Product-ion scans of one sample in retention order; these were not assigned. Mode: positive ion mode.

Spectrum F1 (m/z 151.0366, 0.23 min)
{146.033, 18}
{128.022, 28}
{123.015, 66}
{118.037, 33}
{110.010, 9}
{107.004, 10}
{105.005, 100}
{100.025, 47}
{86.994, 43}
{82.016, 16}

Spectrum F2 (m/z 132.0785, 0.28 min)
{132.079, 77}
{115.052, 4}
{114.068, 6}
{91.060, 1}
{90.057, 100}
{87.081, 9}
{87.057, 13}
{86.074, 2}

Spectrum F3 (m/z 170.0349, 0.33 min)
{170.034, 67}
{153.024, 42}
{152.070, 100}
{152.042, 33}
{152.023, 84}
{151.045, 81}
{137.046, 61}
{124.090, 48}
{119.032, 50}
{96.071, 73}

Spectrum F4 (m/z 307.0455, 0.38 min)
{305.152, 21}
{184.018, 25}
{177.033, 20}
{123.052, 51}
{116.019, 25}
{95.052, 35}
{86.991, 30}
{85.048, 31}
{84.046, 100}
{76.023, 85}

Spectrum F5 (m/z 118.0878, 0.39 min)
{118.087, 100}
{103.055, 12}
{101.119, 7}
{98.980, 6}
{91.055, 4}

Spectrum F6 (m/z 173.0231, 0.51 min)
{147.054, 13}
{145.035, 7}
{130.947, 11}
{128.021, 11}
{125.005, 7}
{116.998, 9}
{98.986, 100}
{92.015, 10}
{84.964, 17}
{80.975, 7}

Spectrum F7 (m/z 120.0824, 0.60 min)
{120.083, 53}
{118.067, 12}
{105.042, 10}
{104.058, 11}
{103.054, 100}
{93.070, 15}
{92.026, 14}
{91.053, 30}
{80.055, 25}
{77.041, 12}

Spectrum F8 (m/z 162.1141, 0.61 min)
{162.116, 100}
{133.071, 8}
{119.087, 10}
{105.035, 11}
{104.042, 9}
{103.854, 11}
{103.052, 10}
{102.094, 31}
{85.032, 45}
{84.048, 17}

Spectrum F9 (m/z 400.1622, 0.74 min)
{244.953, 8}
{219.019, 3}
{185.778, 3}
{137.048, 100}
{133.092, 3}
{132.078, 73}
{126.019, 3}
{119.044, 3}
{90.057, 45}
{88.063, 3}

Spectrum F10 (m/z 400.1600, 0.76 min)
{226.942, 6}
{184.077, 5}
{154.949, 5}
{138.044, 15}
{137.047, 100}
{136.064, 8}
{133.075, 5}
{132.078, 84}
{97.031, 9}
{90.055, 45}

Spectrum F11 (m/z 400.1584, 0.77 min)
{244.951, 15}
{239.008, 9}
{190.968, 8}
{150.026, 8}
{138.049, 10}
{137.047, 100}
{136.063, 14}
{132.078, 82}
{90.057, 79}
{86.098, 11}

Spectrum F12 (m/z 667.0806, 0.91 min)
{356.876, 2}
{348.073, 14}
{274.997, 2}
{229.025, 3}
{204.034, 3}
{190.966, 4}
{152.035, 3}
{137.048, 28}
{136.063, 100}
{97.030, 13}

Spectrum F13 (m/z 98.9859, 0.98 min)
{98.985, 100}
{80.975, 20}

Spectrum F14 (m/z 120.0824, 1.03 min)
{120.083, 100}
{107.019, 3}
{105.046, 14}
{104.063, 4}
{103.056, 64}
{102.062, 5}
{96.045, 4}
{95.051, 4}
{91.058, 22}
{77.040, 4}

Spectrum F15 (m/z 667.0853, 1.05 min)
{349.068, 3}
{348.074, 16}
{177.040, 4}
{138.074, 3}
{138.023, 4}
{137.067, 10}
{137.048, 11}
{136.064, 100}
{98.986, 3}
{97.029, 4}

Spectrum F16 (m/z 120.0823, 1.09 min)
{120.082, 98}
{118.067, 3}
{105.044, 8}
{103.056, 100}
{102.045, 3}
{95.051, 19}
{91.056, 21}
{79.056, 3}
{77.040, 6}
{75.102, 3}

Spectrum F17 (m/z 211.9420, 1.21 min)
{211.941, 49}
{206.935, 35}
{190.928, 13}
{188.928, 100}
{180.914, 10}
{170.919, 23}
{152.906, 13}
{149.941, 11}
{108.919, 11}
{90.906, 22}

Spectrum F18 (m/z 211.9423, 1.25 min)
{206.939, 23}
{188.924, 100}
{174.983, 13}
{173.056, 17}
{170.918, 37}
{149.943, 21}
{115.977, 15}
{114.972, 14}
{105.047, 18}
{102.971, 22}

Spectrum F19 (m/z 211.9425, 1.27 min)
{211.939, 22}
{188.926, 100}
{164.988, 16}
{152.912, 17}
{120.983, 21}
{115.023, 15}
{108.959, 19}
{102.973, 15}
{90.903, 39}
{83.093, 16}

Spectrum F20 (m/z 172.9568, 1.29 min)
{172.957, 24}
{149.943, 41}
{131.933, 23}
{126.927, 36}
{114.973, 19}
{108.911, 22}
{98.987, 35}
{92.901, 24}
{90.906, 100}
{84.963, 33}

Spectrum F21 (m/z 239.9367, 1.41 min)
{211.962, 11}
{206.937, 30}
{190.926, 10}
{188.929, 100}
{170.908, 12}
{134.063, 9}
{129.072, 10}
{123.054, 10}
{110.956, 12}
{92.902, 9}

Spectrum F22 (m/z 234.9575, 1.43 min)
{211.943, 74}
{206.932, 36}
{193.930, 23}
{188.925, 100}
{186.936, 27}
{170.916, 61}
{164.987, 45}
{116.965, 65}
{106.981, 29}
{90.948, 24}

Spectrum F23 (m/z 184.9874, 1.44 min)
{132.977, 23}
{131.977, 45}
{118.970, 23}
{117.981, 47}
{116.974, 100}
{114.967, 37}
{113.966, 43}
{102.956, 39}
{90.948, 49}
{74.955, 43}

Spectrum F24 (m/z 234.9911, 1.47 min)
{206.936, 37}
{188.927, 82}
{170.916, 41}
{164.987, 100}
{146.976, 32}
{134.975, 47}
{118.943, 28}
{116.964, 45}
{108.959, 36}
{90.949, 65}

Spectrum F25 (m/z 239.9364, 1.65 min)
{211.942, 15}
{206.941, 18}
{188.976, 16}
{188.927, 100}
{170.916, 29}
{155.972, 13}
{137.049, 29}
{136.929, 14}
{131.009, 15}
{91.054, 13}

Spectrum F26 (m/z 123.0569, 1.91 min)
{123.056, 100}
{106.030, 2}
{96.046, 25}
{80.051, 77}
{78.037, 8}

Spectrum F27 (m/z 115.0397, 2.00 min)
{108.959, 68}
{100.946, 12}
{90.949, 100}
{87.044, 11}
{86.073, 10}

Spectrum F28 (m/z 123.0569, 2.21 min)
{123.057, 100}
{106.030, 6}
{105.081, 3}
{105.033, 2}
{96.048, 4}
{81.073, 2}
{80.051, 76}
{79.043, 2}
{79.018, 2}
{78.037, 12}

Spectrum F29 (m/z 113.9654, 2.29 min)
{113.965, 7}
{108.958, 37}
{96.088, 7}
{91.109, 4}
{91.061, 21}
{90.950, 100}

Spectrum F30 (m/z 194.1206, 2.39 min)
{164.984, 33}
{135.046, 61}
{134.975, 34}
{116.965, 26}
{108.959, 35}
{107.050, 100}
{102.972, 17}
{90.949, 98}
{88.970, 31}
{84.961, 31}

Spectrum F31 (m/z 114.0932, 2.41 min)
{114.092, 100}
{108.960, 10}
{105.045, 4}
{103.996, 5}
{100.948, 3}
{97.066, 10}
{96.084, 9}
{90.948, 19}
{90.928, 3}
{79.057, 16}

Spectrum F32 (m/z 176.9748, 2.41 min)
{158.065, 61}
{151.972, 23}
{135.004, 20}
{131.978, 34}
{131.072, 35}
{130.067, 100}
{125.961, 22}
{91.054, 31}
{83.009, 19}
{79.000, 37}

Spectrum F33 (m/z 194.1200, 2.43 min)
{174.986, 16}
{164.981, 30}
{146.975, 34}
{135.044, 100}
{108.961, 22}
{107.049, 75}
{100.948, 17}
{90.949, 41}
{84.963, 16}
{81.033, 16}

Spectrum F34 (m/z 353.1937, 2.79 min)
{210.025, 18}
{136.078, 63}
{129.104, 33}
{120.084, 18}
{119.051, 21}
{110.073, 20}
{91.056, 73}
{86.098, 36}
{84.083, 100}
{84.046, 20}

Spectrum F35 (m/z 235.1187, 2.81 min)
{217.105, 32}
{173.082, 100}
{157.104, 19}
{155.074, 33}
{146.068, 17}
{129.056, 12}
{113.061, 16}
{111.045, 42}
{101.062, 34}
{83.049, 51}

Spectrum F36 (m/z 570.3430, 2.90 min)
{570.344, 10}
{185.079, 10}
{184.075, 100}
{129.073, 4}
{125.002, 35}
{104.109, 35}
{86.098, 41}
{84.048, 6}
{81.073, 5}
{76.022, 5}

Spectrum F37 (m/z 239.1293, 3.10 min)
{125.045, 8}
{113.058, 8}
{109.052, 8}
{108.097, 10}
{106.037, 13}
{105.075, 12}
{105.038, 100}
{95.051, 15}
{91.022, 9}
{80.061, 9}

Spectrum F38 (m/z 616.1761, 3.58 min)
{616.176, 68}
{614.182, 7}
{558.166, 31}
{557.163, 66}
{500.158, 7}
{499.154, 37}
{498.149, 100}
{497.144, 38}
{496.149, 9}
{483.126, 13}

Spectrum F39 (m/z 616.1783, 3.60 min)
{616.177, 41}
{558.167, 25}
{557.165, 73}
{555.167, 7}
{500.155, 6}
{499.153, 39}
{498.151, 100}
{497.143, 40}
{496.154, 10}
{483.126, 14}

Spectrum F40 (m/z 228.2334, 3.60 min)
{228.235, 100}
{210.224, 24}
{154.077, 14}
{151.939, 13}
{142.087, 17}
{133.106, 13}
{132.954, 11}
{119.065, 19}
{116.975, 22}
{84.083, 22}

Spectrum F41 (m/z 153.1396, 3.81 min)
{153.141, 100}
{116.980, 9}
{111.092, 21}
{106.063, 9}
{98.085, 16}
{95.062, 11}

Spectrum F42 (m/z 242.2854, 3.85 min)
{242.286, 100}
{223.159, 10}
{182.189, 12}
{171.107, 13}
{146.039, 12}
{132.055, 11}
{129.048, 81}
{110.038, 16}
{95.047, 14}
{95.009, 11}

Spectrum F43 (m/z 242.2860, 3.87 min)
{242.286, 100}
{224.078, 6}
{207.129, 7}
{171.012, 6}
{168.086, 7}
{146.043, 6}
{144.110, 6}
{129.051, 32}
{114.024, 9}
{81.016, 6}

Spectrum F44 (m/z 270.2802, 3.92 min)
{226.251, 8}
{214.138, 9}
{197.084, 8}
{138.050, 21}
{137.047, 100}
{126.958, 9}
{116.976, 11}
{111.081, 9}
{111.037, 8}
{110.036, 11}

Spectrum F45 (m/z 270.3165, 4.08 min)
{270.318, 17}
{197.112, 19}
{160.119, 23}
{153.038, 20}
{138.048, 18}
{137.046, 100}
{133.108, 19}
{119.038, 20}
{106.068, 16}
{84.959, 20}

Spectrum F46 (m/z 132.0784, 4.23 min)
{132.077, 21}
{123.965, 6}
{121.972, 8}
{118.970, 6}
{115.966, 15}
{97.010, 23}
{92.952, 5}
{90.057, 15}
{87.081, 12}
{86.099, 100}

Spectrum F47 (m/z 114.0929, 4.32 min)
{114.092, 100}
{108.960, 10}
{96.083, 11}
{94.070, 9}
{92.953, 11}
{90.951, 11}
{86.069, 9}
{81.058, 12}
{79.109, 4}
{79.058, 25}

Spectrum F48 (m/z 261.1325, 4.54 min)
{261.135, 100}
{218.065, 13}
{202.063, 15}
{190.112, 12}
{174.129, 12}
{157.072, 13}
{147.107, 14}
{147.075, 12}
{131.059, 20}
{107.073, 13}

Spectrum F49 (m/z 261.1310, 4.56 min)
{261.133, 100}
{244.170, 15}
{233.148, 11}
{230.891, 20}
{174.129, 11}
{137.047, 10}
{133.075, 14}
{128.060, 13}
{119.064, 13}
{81.069, 10}

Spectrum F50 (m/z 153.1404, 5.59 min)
{153.141, 100}
{136.048, 12}
{125.015, 31}
{124.016, 20}
{111.092, 12}
{110.075, 14}
{107.003, 24}
{106.006, 12}
{88.992, 12}
{87.995, 11}

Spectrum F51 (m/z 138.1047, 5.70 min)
{138.102, 100}
{124.090, 12}
{122.084, 13}
{119.039, 9}
{116.972, 12}
{110.035, 14}
{97.072, 12}
{95.061, 5}
{81.043, 15}

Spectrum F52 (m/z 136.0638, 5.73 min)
{136.062, 100}
{121.093, 11}
{119.034, 40}
{116.974, 7}
{110.035, 29}
{96.077, 9}
{95.063, 11}
{94.941, 6}
{93.074, 10}

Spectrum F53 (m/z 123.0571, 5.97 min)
{123.058, 93}
{107.989, 4}
{106.028, 6}
{96.049, 8}
{95.062, 4}
{83.066, 7}
{81.070, 5}
{81.054, 8}
{80.051, 100}
{78.035, 10}

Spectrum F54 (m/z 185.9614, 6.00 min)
{161.979, 14}
{150.960, 19}
{148.960, 18}
{126.965, 17}
{119.973, 16}
{118.968, 38}
{117.982, 92}
{116.973, 100}
{96.953, 15}
{93.958, 13}

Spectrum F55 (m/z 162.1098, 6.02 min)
{162.106, 100}
{146.072, 22}
{132.080, 10}
{122.087, 12}
{121.035, 14}
{119.978, 13}
{95.064, 11}
{92.052, 11}
{85.032, 27}
{80.050, 9}

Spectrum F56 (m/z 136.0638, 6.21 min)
{136.065, 100}
{131.999, 11}
{120.062, 10}
{119.039, 31}
{110.091, 8}
{110.074, 11}
{96.069, 11}
{95.057, 8}
{93.962, 9}
{92.027, 10}

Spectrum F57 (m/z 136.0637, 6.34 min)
{136.064, 100}
{122.086, 18}
{119.036, 34}
{110.034, 24}
{109.077, 22}
{108.080, 26}
{107.073, 13}
{96.047, 17}
{95.070, 15}
{92.049, 13}

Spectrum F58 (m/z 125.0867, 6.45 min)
{125.084, 58}
{109.055, 9}
{107.062, 31}
{97.047, 13}
{84.065, 15}
{84.052, 12}
{83.061, 100}
{82.055, 8}
{81.053, 12}
{77.041, 8}

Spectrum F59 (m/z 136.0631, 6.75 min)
{136.065, 100}
{121.970, 3}
{121.064, 5}
{119.034, 14}
{91.059, 5}

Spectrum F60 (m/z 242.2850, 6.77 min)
{242.285, 100}
{223.161, 12}
{179.068, 8}
{145.043, 23}
{133.026, 8}
{129.048, 51}
{124.049, 9}
{114.017, 11}
{113.019, 15}
{95.016, 13}

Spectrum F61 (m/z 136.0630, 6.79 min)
{136.062, 100}
{122.088, 17}
{119.036, 17}
{110.039, 13}
{108.053, 13}
{96.043, 12}
{95.062, 12}
{94.064, 13}
{94.042, 13}
{93.045, 14}

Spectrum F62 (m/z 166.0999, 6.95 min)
{166.101, 12}
{148.087, 15}
{125.076, 8}
{124.089, 100}
{123.097, 5}
{120.087, 6}
{109.056, 6}
{97.079, 8}
{83.062, 23}
{80.053, 6}

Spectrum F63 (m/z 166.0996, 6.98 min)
{166.098, 32}
{149.085, 9}
{148.089, 10}
{125.088, 19}
{124.087, 100}
{123.090, 12}
{120.085, 12}
{109.079, 14}
{103.050, 10}
{83.060, 39}

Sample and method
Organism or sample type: Mus musculus
MS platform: maXis
Study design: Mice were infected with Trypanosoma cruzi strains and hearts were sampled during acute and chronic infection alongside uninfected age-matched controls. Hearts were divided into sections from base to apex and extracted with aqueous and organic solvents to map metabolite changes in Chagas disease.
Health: uninfected control
Material: heart tissue
Dataset: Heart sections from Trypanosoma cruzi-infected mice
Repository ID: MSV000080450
